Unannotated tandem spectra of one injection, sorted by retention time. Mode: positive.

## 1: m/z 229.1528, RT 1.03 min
mz = [95.0848, 99.0453, 105.0687, 109.0666, 110.0693, 111.0433, 111.0782, 116.0671, 117.0730, 123.0752, 123.9390, 125.0511, 130.0455, 130.0669, 131.0792, 135.1145, 138.0342, 138.0890, 139.0029, 139.0708, 149.0554, 151.0750, 157.0485, 163.0735, 166.0840, 167.0310, 169.0880, 171.1178, 200.1259, 203.0574, 229.1568]
intensity = [6, 4, 6, 8, 8, 4, 5, 100, 19, 6, 4, 6, 5, 4, 6, 5, 4, 10, 4, 16, 11, 6, 5, 9, 4, 4, 8, 5, 6, 6, 6]

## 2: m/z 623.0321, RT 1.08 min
mz = [289.9403, 290.9263, 331.9521, 351.9579, 353.9532, 393.9687, 395.9648, 413.9753, 415.9708, 455.9861, 457.9817, 475.9928, 477.9886, 478.9847, 540.0048, 541.0077, 558.0150, 623.0310]
intensity = [6, 4, 11, 9, 4, 20, 4, 13, 13, 18, 6, 21, 37, 5, 97, 11, 33, 100]

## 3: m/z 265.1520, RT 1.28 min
mz = [97.0613, 102.0413, 103.0506, 109.0627, 120.0783, 125.9973, 144.0048, 147.1154, 148.0359, 148.0722, 149.1243, 151.0449, 151.1100, 159.1144, 160.0865, 161.1002, 162.0507, 165.0079, 169.0427, 171.0897, 174.0521, 174.0967, 176.0675, 178.1276, 181.0021, 191.0283, 193.0948, 193.1219, 194.1260, 199.0715, 205.0704, 215.0022, 216.0304, 230.0315, 234.0617, 245.2200]
intensity = [7, 6, 27, 8, 100, 8, 7, 9, 8, 13, 7, 9, 6, 8, 6, 6, 10, 8, 6, 8, 9, 6, 6, 7, 7, 6, 6, 8, 7, 7, 8, 7, 7, 7, 6, 8]

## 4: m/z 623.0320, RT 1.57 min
mz = [269.9348, 289.9424, 329.9567, 331.9518, 351.9589, 353.9536, 373.9637, 393.9690, 413.9748, 415.9720, 455.9855, 457.9819, 475.9925, 477.9885, 478.9868, 540.0054, 541.0081, 558.0159, 623.0308]
intensity = [5, 7, 5, 12, 9, 5, 5, 21, 15, 13, 20, 6, 23, 37, 5, 100, 11, 31, 96]

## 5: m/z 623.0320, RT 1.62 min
mz = [269.9366, 287.9458, 289.9438, 291.9376, 311.9475, 329.9562, 331.9527, 351.9588, 353.9548, 373.9639, 393.9694, 395.9662, 413.9749, 415.9720, 455.9877, 457.9821, 475.9932, 477.9882, 478.9882, 540.0057, 541.0078, 558.0164, 559.0202, 623.0306]
intensity = [5, 4, 7, 5, 4, 4, 11, 10, 5, 5, 22, 5, 15, 15, 19, 7, 22, 38, 4, 100, 12, 35, 4, 88]

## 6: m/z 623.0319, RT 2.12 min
mz = [289.9420, 290.9260, 291.9366, 329.9572, 331.9531, 351.9594, 353.9537, 393.9693, 413.9760, 415.9713, 455.9856, 457.9814, 475.9933, 477.9880, 478.9874, 540.0049, 541.0078, 558.0157, 623.0306]
intensity = [7, 5, 5, 4, 12, 8, 5, 23, 15, 16, 21, 7, 25, 36, 4, 100, 13, 36, 95]

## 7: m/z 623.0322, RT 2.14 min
mz = [287.9471, 289.9424, 290.9263, 291.9374, 329.9578, 331.9520, 333.9471, 351.9590, 353.9555, 373.9616, 393.9688, 413.9755, 415.9722, 455.9865, 457.9819, 475.9930, 477.9879, 478.9872, 540.0058, 541.0081, 558.0160, 623.0326]
intensity = [5, 7, 5, 4, 4, 13, 5, 10, 5, 5, 26, 15, 13, 22, 5, 24, 42, 6, 100, 11, 34, 97]

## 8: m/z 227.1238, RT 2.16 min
mz = [105.0676, 110.0541, 111.0770, 117.0694, 119.0863, 123.0485, 123.0837, 123.1145, 125.0621, 125.0791, 125.0962, 133.0580, 133.1010, 135.0756, 136.0501, 136.0891, 137.0615, 139.0780, 141.0571, 141.0984, 147.0438, 149.0567, 151.0315, 151.0708, 153.0878, 158.9944, 161.0649, 162.9967, 163.0718, 177.0411, 181.0607, 181.0951, 190.1265, 197.0730, 225.1085, 227.1232]
intensity = [11, 7, 12, 9, 10, 7, 13, 10, 7, 7, 9, 9, 9, 17, 7, 7, 7, 9, 8, 8, 7, 8, 6, 11, 9, 9, 8, 10, 11, 7, 7, 8, 8, 7, 18, 100]

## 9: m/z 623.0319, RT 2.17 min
mz = [287.9473, 289.9415, 331.9531, 351.9577, 353.9548, 393.9692, 395.9658, 413.9757, 415.9719, 455.9869, 457.9839, 475.9935, 477.9892, 478.9881, 540.0058, 541.0094, 558.0159, 559.0181, 623.0324]
intensity = [4, 7, 12, 9, 5, 23, 5, 14, 15, 20, 7, 23, 38, 4, 100, 12, 32, 4, 97]

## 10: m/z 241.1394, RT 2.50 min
mz = [95.0464, 109.0587, 111.0780, 116.0610, 121.0605, 122.0662, 129.0645, 130.0644, 131.0824, 135.0782, 140.0790, 143.0827, 145.0619, 147.0747, 152.1035, 153.0521, 161.0591, 161.0971, 165.0181, 168.0127, 168.0973, 169.0745, 175.0688, 179.0689, 179.1054, 180.0765, 181.0875, 183.1066, 196.0998, 196.1671, 205.0885, 222.0482, 224.0766, 239.1228, 239.1459, 241.1391]
intensity = [15, 8, 15, 9, 10, 11, 14, 11, 17, 20, 9, 17, 9, 10, 12, 8, 11, 9, 11, 8, 10, 10, 11, 9, 11, 10, 9, 8, 9, 13, 13, 11, 8, 9, 8, 100]

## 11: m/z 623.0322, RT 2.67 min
mz = [269.9351, 287.9460, 289.9411, 291.9370, 331.9513, 333.9479, 351.9588, 373.9632, 393.9689, 413.9740, 415.9726, 455.9866, 457.9820, 475.9926, 477.9883, 478.9874, 540.0053, 541.0081, 558.0164, 559.0195, 623.0306]
intensity = [4, 5, 8, 5, 14, 4, 11, 5, 23, 14, 14, 20, 7, 22, 38, 5, 100, 10, 33, 5, 95]

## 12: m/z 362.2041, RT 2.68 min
mz = [108.0825, 116.0677, 118.0827, 120.0779, 121.0826, 123.0791, 125.0569, 125.0942, 127.0881, 135.1125, 136.0608, 138.0539, 139.0754, 145.0925, 146.1133, 151.0361, 153.0882, 166.0827, 167.1036, 173.0768, 181.0871, 183.1116, 187.1429, 197.1147, 201.1180, 202.1234, 205.1224, 213.1320, 217.0834, 219.1473, 229.1563, 231.0943, 256.0707, 300.1898, 301.0840, 317.1176]
intensity = [8, 23, 7, 100, 13, 6, 8, 7, 7, 6, 13, 17, 5, 7, 8, 7, 8, 9, 7, 7, 7, 20, 5, 6, 10, 6, 7, 5, 6, 20, 9, 8, 6, 10, 8, 7]

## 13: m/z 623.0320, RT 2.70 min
mz = [287.9451, 289.9425, 290.9263, 331.9522, 333.9484, 351.9576, 353.9526, 393.9689, 395.9657, 413.9750, 415.9730, 455.9857, 475.9926, 477.9883, 478.9884, 540.0052, 541.0054, 558.0170, 559.0200, 623.0312]
intensity = [5, 6, 4, 9, 4, 8, 5, 20, 4, 12, 13, 19, 21, 38, 4, 97, 13, 33, 5, 100]

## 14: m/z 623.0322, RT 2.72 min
mz = [289.9414, 331.9527, 351.9577, 353.9530, 393.9709, 413.9771, 415.9707, 455.9875, 457.9837, 475.9916, 477.9888, 540.0068, 541.0094, 558.0170, 623.0333]
intensity = [6, 8, 6, 5, 19, 13, 12, 18, 6, 19, 35, 100, 10, 32, 92]

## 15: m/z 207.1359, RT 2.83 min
mz = [95.0841, 103.0527, 107.0849, 119.0825, 120.0785, 121.0606, 121.0811, 121.1001, 123.1134, 133.0971, 145.0972, 147.1158, 149.0932]
intensity = [21, 11, 13, 14, 100, 5, 7, 8, 5, 5, 4, 5, 10]

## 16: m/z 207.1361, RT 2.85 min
mz = [95.0829, 103.0523, 105.0673, 107.0815, 119.0833, 120.0784, 121.0811, 149.0935]
intensity = [10, 18, 5, 4, 4, 100, 8, 5]

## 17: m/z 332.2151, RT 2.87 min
mz = [109.0643, 119.0798, 125.0937, 128.1017, 129.0712, 129.1053, 137.0914, 143.0832, 145.0958, 147.1149, 149.0957, 151.0721, 153.0882, 169.0780, 173.1271, 175.1149, 177.1304, 181.0844, 183.1111, 184.0886, 187.0701, 189.1233, 191.1032, 199.1780, 209.1307, 213.1232, 217.1234, 217.1535, 219.1366, 241.0517, 249.1063, 261.1455, 271.1344, 285.0733, 315.1494, 330.2113]
intensity = [11, 10, 20, 16, 10, 10, 17, 12, 12, 21, 13, 11, 18, 11, 100, 19, 10, 12, 15, 11, 10, 13, 10, 26, 10, 12, 10, 12, 13, 9, 13, 12, 10, 11, 11, 16]

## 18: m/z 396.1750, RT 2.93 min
mz = [120.0773, 136.0366, 136.0722, 139.0729, 147.1118, 152.0661, 153.0540, 155.0820, 161.0903, 174.0542, 176.0697, 182.0800, 185.1273, 187.0759, 187.1071, 192.0621, 198.1086, 202.0475, 205.1231, 208.0901, 214.0816, 219.0998, 220.0587, 221.0635, 221.1120, 230.0438, 247.0664, 249.1235, 279.1259, 283.1194, 289.1436, 333.1409, 379.1740, 394.1575, 394.1870, 394.2266]
intensity = [13, 7, 17, 5, 5, 6, 6, 6, 6, 7, 5, 6, 6, 5, 5, 10, 11, 60, 5, 4, 5, 6, 100, 13, 4, 33, 13, 5, 5, 5, 5, 5, 15, 5, 5, 4]

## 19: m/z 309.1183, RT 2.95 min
mz = [105.0671, 109.0603, 111.0733, 117.0678, 119.0834, 121.0590, 121.0998, 129.0649, 131.0825, 133.0992, 135.0768, 136.0589, 145.0979, 153.0387, 157.0635, 157.1042, 161.0925, 163.1507, 175.1071, 189.1252, 190.0843, 199.1077, 203.1161, 204.1375, 208.0954, 217.1232, 219.0292, 225.1070, 245.0058, 246.1103, 247.1310, 261.0346, 275.1376, 290.1371, 291.0510, 293.1371]
intensity = [9, 9, 8, 10, 7, 6, 8, 9, 11, 10, 7, 8, 8, 11, 9, 18, 6, 7, 7, 7, 20, 7, 7, 7, 100, 7, 12, 19, 8, 7, 7, 9, 17, 9, 6, 15]

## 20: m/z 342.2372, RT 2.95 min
mz = [107.0819, 111.0745, 123.0786, 133.0980, 135.0795, 137.0940, 138.0638, 145.0989, 147.1156, 149.0911, 151.0717, 153.0549, 159.0774, 159.1144, 161.0924, 161.1269, 163.0782, 167.0371, 183.1464, 184.1467, 185.1634, 187.1074, 189.1298, 193.0864, 204.1413, 211.1451, 229.1490, 233.1113, 245.1970, 247.1294, 279.1562, 305.1422, 307.1606, 323.1472, 340.1483, 340.1844]
intensity = [22, 10, 11, 11, 12, 17, 9, 9, 11, 11, 24, 10, 10, 10, 14, 10, 11, 10, 100, 11, 21, 10, 12, 10, 10, 21, 14, 11, 9, 10, 12, 15, 9, 19, 10, 25]

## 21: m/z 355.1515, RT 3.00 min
mz = [106.0635, 132.0407, 134.0573, 135.0574, 136.0359, 140.0704, 143.0836, 145.1034, 149.0926, 150.0508, 151.0540, 153.0411, 160.0363, 164.0315, 173.0912, 178.0473, 183.1045, 193.0848, 196.0575, 197.0584, 206.0452, 208.0950, 229.1217, 247.1362, 310.1698, 337.1619, 339.1783, 353.1529, 353.1891]
intensity = [10, 7, 10, 4, 5, 4, 5, 5, 6, 25, 4, 9, 13, 7, 5, 68, 4, 5, 100, 10, 5, 5, 5, 5, 4, 6, 6, 23, 17]

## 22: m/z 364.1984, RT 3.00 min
mz = [120.0777, 123.0780, 136.0580, 137.0429, 157.1003, 166.0833, 171.1469, 189.0874, 193.1205, 211.1297, 222.1234, 229.1182, 265.1479, 346.1886, 364.1971]
intensity = [14, 7, 100, 17, 6, 7, 14, 4, 8, 6, 4, 5, 5, 6, 18]

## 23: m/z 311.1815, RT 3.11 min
mz = [107.0817, 109.0601, 111.0775, 119.0806, 120.0773, 121.0964, 125.0581, 131.0840, 133.0976, 137.0574, 145.0607, 145.0963, 146.0562, 151.0757, 157.0501, 157.0961, 159.0737, 163.0777, 169.0987, 172.1178, 173.0918, 187.1049, 189.0839, 189.1208, 193.1019, 203.0996, 207.1313, 209.1315, 246.1163, 249.1416, 265.1387, 293.1339, 293.1743, 309.1255, 309.1670, 311.1813]
intensity = [2, 2, 3, 4, 2, 3, 2, 3, 3, 3, 2, 3, 3, 4, 2, 2, 4, 3, 2, 2, 4, 3, 2, 2, 3, 2, 7, 3, 3, 3, 3, 2, 3, 3, 5, 100]

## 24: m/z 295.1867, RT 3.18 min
mz = [105.0688, 109.0623, 111.0798, 117.0690, 120.0812, 123.1117, 125.0550, 131.0796, 132.0985, 137.0957, 139.0358, 143.0842, 145.0971, 146.0922, 157.0969, 158.0680, 158.0925, 163.1118, 167.0698, 171.1188, 173.0528, 173.0936, 173.1278, 175.0735, 177.0909, 183.0997, 188.0550, 191.1025, 199.1464, 220.0943, 259.1342, 276.1504, 279.0518, 293.1335, 293.1723, 295.1860]
intensity = [9, 9, 5, 5, 6, 5, 7, 13, 5, 5, 6, 6, 5, 5, 8, 5, 5, 6, 5, 6, 5, 6, 7, 5, 6, 5, 5, 9, 7, 5, 5, 5, 5, 8, 8, 100]

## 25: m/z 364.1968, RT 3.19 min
mz = [120.0783, 136.0591, 137.0431, 137.0620, 180.1019, 211.1295, 364.1936]
intensity = [7, 100, 12, 6, 5, 4, 13]

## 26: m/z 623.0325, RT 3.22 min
mz = [287.9449, 289.9420, 331.9523, 351.9586, 353.9547, 393.9699, 395.9647, 413.9749, 415.9714, 455.9857, 457.9832, 475.9932, 477.9893, 540.0054, 541.0098, 558.0158, 559.0192, 623.0304]
intensity = [4, 6, 11, 8, 4, 21, 4, 15, 13, 20, 6, 21, 38, 100, 11, 34, 4, 99]

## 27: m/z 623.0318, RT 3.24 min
mz = [269.9342, 289.9418, 290.0636, 331.9531, 351.9590, 353.9554, 373.9632, 393.9697, 413.9756, 415.9719, 455.9866, 457.9814, 475.9935, 477.9877, 478.9848, 540.0054, 541.0076, 558.0162, 623.0305]
intensity = [4, 7, 12, 10, 9, 4, 4, 21, 14, 14, 20, 6, 21, 36, 5, 100, 10, 34, 97]

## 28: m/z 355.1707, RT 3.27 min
mz = [105.0651, 121.1014, 135.0782, 147.1128, 159.1172, 166.0479, 180.0612, 187.1108, 193.1173, 203.0502, 204.0983, 222.1100, 223.1125, 335.1801, 353.1607, 353.1922, 355.1707]
intensity = [2, 2, 2, 2, 2, 13, 2, 2, 3, 7, 3, 36, 3, 2, 4, 5, 100]

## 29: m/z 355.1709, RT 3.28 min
mz = [109.0973, 119.0815, 131.0835, 133.1017, 145.0983, 147.0817, 149.0937, 153.0881, 166.0469, 167.0511, 180.0638, 187.1100, 193.1204, 201.1273, 203.0512, 204.0988, 222.1093, 223.1135, 224.1176, 335.1448, 353.1549, 353.1915, 355.1718]
intensity = [2, 2, 3, 2, 3, 3, 3, 3, 23, 3, 17, 2, 3, 4, 8, 4, 51, 7, 2, 3, 7, 9, 100]

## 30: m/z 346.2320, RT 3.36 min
mz = [105.0669, 109.0983, 117.0664, 119.0844, 125.0580, 125.0936, 128.1044, 131.0454, 135.1135, 136.0594, 137.0573, 143.0880, 146.1151, 147.0804, 147.1172, 149.0919, 149.1291, 151.0742, 155.1167, 159.1135, 163.0726, 171.0738, 171.1137, 173.1261, 174.1300, 177.0876, 178.0915, 183.1105, 195.0974, 207.1348, 209.1159, 221.1134, 231.1334, 233.1461, 265.1402, 330.1851]
intensity = [10, 7, 6, 11, 6, 8, 11, 9, 12, 78, 28, 6, 33, 7, 9, 8, 11, 17, 6, 7, 14, 7, 6, 100, 8, 50, 9, 6, 14, 7, 8, 7, 9, 17, 6, 15]

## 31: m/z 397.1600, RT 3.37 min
mz = [166.0479, 180.0632, 190.0845, 208.0949, 222.1104, 223.1124, 395.2010]
intensity = [28, 9, 6, 13, 100, 10, 6]

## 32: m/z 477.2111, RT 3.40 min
mz = [137.0571, 138.0619, 151.0737, 161.0565, 163.0728, 175.0733, 176.0775, 177.0520, 177.0882, 187.0741, 189.0879, 190.0912, 195.0991, 203.0662, 205.0842, 219.0998, 227.1051, 233.1137, 253.0834, 253.1194, 255.0999, 256.1010, 281.1158, 285.1092, 286.1160, 287.1266, 305.1163, 309.1070, 311.1273, 313.1407, 317.1140, 321.1115, 331.1520, 335.1263, 349.1414, 367.1536]
intensity = [100, 9, 58, 17, 22, 48, 8, 13, 15, 7, 30, 8, 37, 11, 8, 18, 15, 8, 13, 15, 24, 10, 8, 23, 8, 28, 10, 8, 16, 8, 8, 8, 11, 10, 8, 17]

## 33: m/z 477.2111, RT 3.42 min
mz = [136.0584, 137.0567, 149.0580, 151.0736, 157.0612, 161.0583, 161.0921, 163.0733, 171.0781, 175.0754, 177.0542, 177.0899, 183.0773, 186.1089, 189.0895, 195.1003, 203.1072, 207.0989, 219.0991, 227.1055, 249.0848, 249.1560, 253.1198, 255.1009, 279.1033, 284.0992, 285.1149, 287.1258, 291.1028, 299.1267, 305.1151, 311.1297, 313.1438, 321.1127, 323.1266, 367.1519]
intensity = [9, 100, 8, 43, 12, 9, 12, 18, 8, 34, 9, 11, 8, 9, 30, 33, 8, 9, 7, 13, 7, 7, 13, 18, 7, 8, 14, 19, 9, 9, 10, 10, 8, 9, 8, 10]

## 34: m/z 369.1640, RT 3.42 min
mz = [166.0480, 180.0632, 204.1022, 222.1108, 223.1132, 367.1718, 367.2051]
intensity = [38, 22, 12, 100, 11, 11, 8]

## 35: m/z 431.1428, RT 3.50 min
mz = [109.0985, 164.0324, 199.1456, 222.1116, 240.1202, 256.0955, 257.0980]
intensity = [4, 4, 4, 11, 5, 100, 18]

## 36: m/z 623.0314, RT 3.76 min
mz = [269.9356, 287.9470, 289.9409, 291.9379, 331.9516, 351.9583, 353.9536, 373.9630, 393.9688, 413.9757, 415.9711, 455.9857, 457.9814, 475.9920, 477.9877, 478.9917, 540.0046, 541.0085, 558.0140, 623.0303]
intensity = [5, 4, 8, 5, 13, 8, 4, 5, 23, 13, 14, 20, 5, 23, 43, 5, 100, 11, 31, 92]

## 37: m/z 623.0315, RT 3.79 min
mz = [269.9353, 289.9432, 290.9250, 329.9554, 331.9516, 333.9478, 351.9583, 353.9548, 373.9631, 393.9693, 413.9752, 415.9702, 455.9865, 457.9825, 475.9920, 477.9882, 478.9858, 540.0051, 541.0057, 558.0168, 559.0176, 623.0309]
intensity = [4, 5, 5, 4, 12, 5, 8, 5, 5, 23, 14, 14, 20, 7, 23, 37, 5, 100, 12, 33, 4, 97]

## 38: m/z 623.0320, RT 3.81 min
mz = [269.9360, 287.9456, 289.9415, 290.9258, 291.9368, 311.9453, 331.9510, 333.9473, 351.9593, 353.9544, 373.9650, 391.9719, 393.9685, 395.9656, 413.9749, 415.9708, 455.9851, 457.9812, 475.9912, 477.9879, 540.0040, 541.0068, 558.0155, 559.0189, 623.0306]
intensity = [5, 5, 7, 5, 5, 4, 13, 5, 11, 4, 5, 5, 22, 5, 15, 16, 23, 6, 24, 40, 100, 12, 37, 5, 93]

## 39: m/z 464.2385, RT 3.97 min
mz = [116.0689, 136.0592, 149.0913, 163.1090, 166.0497, 208.0936, 222.1109, 223.1118]
intensity = [7, 13, 5, 5, 6, 4, 100, 13]

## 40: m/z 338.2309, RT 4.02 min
mz = [119.0836, 122.0593, 133.0987, 136.0718, 178.1213, 179.1302, 204.1359, 260.2021, 288.1928, 289.1984, 306.2047, 307.2062, 336.2465]
intensity = [5, 4, 5, 5, 24, 8, 11, 9, 50, 14, 100, 19, 7]

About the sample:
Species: Atta texana
MS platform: maXis
Material: fungus garden
Extract: dichloromethane-methanol (2:1)
Setting: fungus garden layer A
Method: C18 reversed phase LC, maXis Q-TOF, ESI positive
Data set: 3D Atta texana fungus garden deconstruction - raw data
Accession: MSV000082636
